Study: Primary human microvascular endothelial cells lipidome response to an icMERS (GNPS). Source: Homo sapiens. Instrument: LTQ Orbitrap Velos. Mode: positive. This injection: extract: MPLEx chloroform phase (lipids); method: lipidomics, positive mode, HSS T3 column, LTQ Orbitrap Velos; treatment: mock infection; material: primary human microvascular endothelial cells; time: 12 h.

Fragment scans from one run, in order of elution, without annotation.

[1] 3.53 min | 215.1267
97.0856 100%, 99.1362 9%, 113.0313 8%, 121.1276 18%, 123.0759 56%, 137.0940 9%, 139.1732 8%, 140.1394 8%, 155.1975 19%, 156.1639 10%, 157.0688 14%, 169.1721 12%, 173.2178 8%, 180.1709 8%, 181.2296 18%, 187.1404 35%, 197.0960 73%, 198.1713 18%

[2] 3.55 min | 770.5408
283.2075 3%, 339.3411 4%, 376.3563 4%, 377.3721 6%, 393.2429 16%, 394.3771 20%, 395.3602 11%, 465.1517 6%, 467.5453 3%, 711.8890 3%, 717.7232 3%, 734.9922 8%, 735.6936 10%, 736.8435 5%, 741.2056 4%, 752.6362 23%, 753.5790 100%, 754.5364 6%

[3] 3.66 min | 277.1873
137.0594 2%, 149.0594 4%, 165.0542 17%, 175.1111 1%, 179.1067 1%, 193.1219 6%, 203.1181 2%, 221.1167 100%, 221.1477 2%, 221.1590 1%, 249.1456 3%, 249.1835 1%, 277.1913 95%

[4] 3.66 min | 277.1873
123.1638 2%, 149.1048 3%, 161.1676 1%, 163.1692 2%, 165.0559 6%, 177.1609 2%, 189.1424 1%, 193.1053 4%, 203.0721 6%, 217.1628 4%, 219.1057 4%, 221.1108 100%, 231.2109 4%, 235.1740 2%, 241.2147 2%, 249.2574 7%, 259.1400 27%, 260.1134 4%

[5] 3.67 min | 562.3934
171.1792 2%, 187.1266 100%, 376.2563 70%, 376.9625 2%, 527.3195 1%, 544.3658 3%, 545.2963 10%, 553.8613 3%

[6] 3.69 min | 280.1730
89.0212 41%, 145.0104 76%, 149.0134 15%, 150.0411 13%, 150.9781 21%, 196.2499 4%, 205.0820 34%, 206.0655 100%, 207.0669 17%, 220.1110 7%, 222.1125 8%, 224.1879 4%, 234.1964 4%, 244.2876 5%, 245.2801 7%, 248.1937 3%, 262.2149 47%, 263.1337 68%

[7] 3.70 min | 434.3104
115.1345 5%, 123.0884 6%, 155.1316 6%, 165.2164 5%, 209.1724 5%, 332.3261 5%, 350.2524 14%, 376.3049 27%, 383.3317 6%, 388.3666 5%, 392.3589 5%, 399.3014 13%, 402.4176 8%, 406.4165 5%, 415.3054 12%, 416.3159 100%, 417.2794 100%, 425.9924 10%

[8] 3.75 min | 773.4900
171.1377 1%, 398.2404 100%, 399.2436 95%, 400.2459 4%

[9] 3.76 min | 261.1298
139.1254 12%, 149.1437 16%, 173.0952 8%, 177.2023 8%, 185.1793 7%, 187.1782 8%, 201.1224 15%, 203.1448 20%, 205.1408 17%, 215.1678 36%, 217.1763 10%, 219.1518 12%, 229.1043 10%, 231.0973 10%, 233.1796 15%, 243.2011 100%, 244.1873 9%, 261.1303 57%

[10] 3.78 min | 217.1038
111.1190 19%, 129.1267 6%, 134.9320 7%, 138.0785 25%, 139.0993 7%, 149.1546 56%, 155.0936 45%, 156.1544 13%, 159.1690 10%, 161.0399 22%, 173.0572 84%, 175.2239 27%, 185.1626 6%, 187.1707 39%, 189.1077 88%, 198.2465 8%, 199.1927 100%, 200.0777 12%

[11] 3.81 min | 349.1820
179.0764 2%, 193.1162 3%, 219.1971 2%, 221.0568 2%, 223.1154 2%, 233.1869 2%, 235.2024 5%, 249.1949 5%, 261.1643 7%, 267.1696 3%, 275.0708 7%, 289.1560 15%, 291.1826 27%, 293.2870 2%, 303.2501 5%, 317.1295 3%, 331.2350 17%, 349.1872 100%

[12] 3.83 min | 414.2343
221.1878 13%, 255.2329 10%, 281.2444 22%, 282.2662 11%, 295.1884 16%, 309.2837 16%, 331.4027 10%, 332.1979 25%, 339.2993 16%, 340.2976 9%, 353.3595 23%, 354.3742 25%, 355.3329 10%, 356.2094 40%, 357.1827 22%, 382.3667 9%, 396.3723 33%, 397.2946 100%
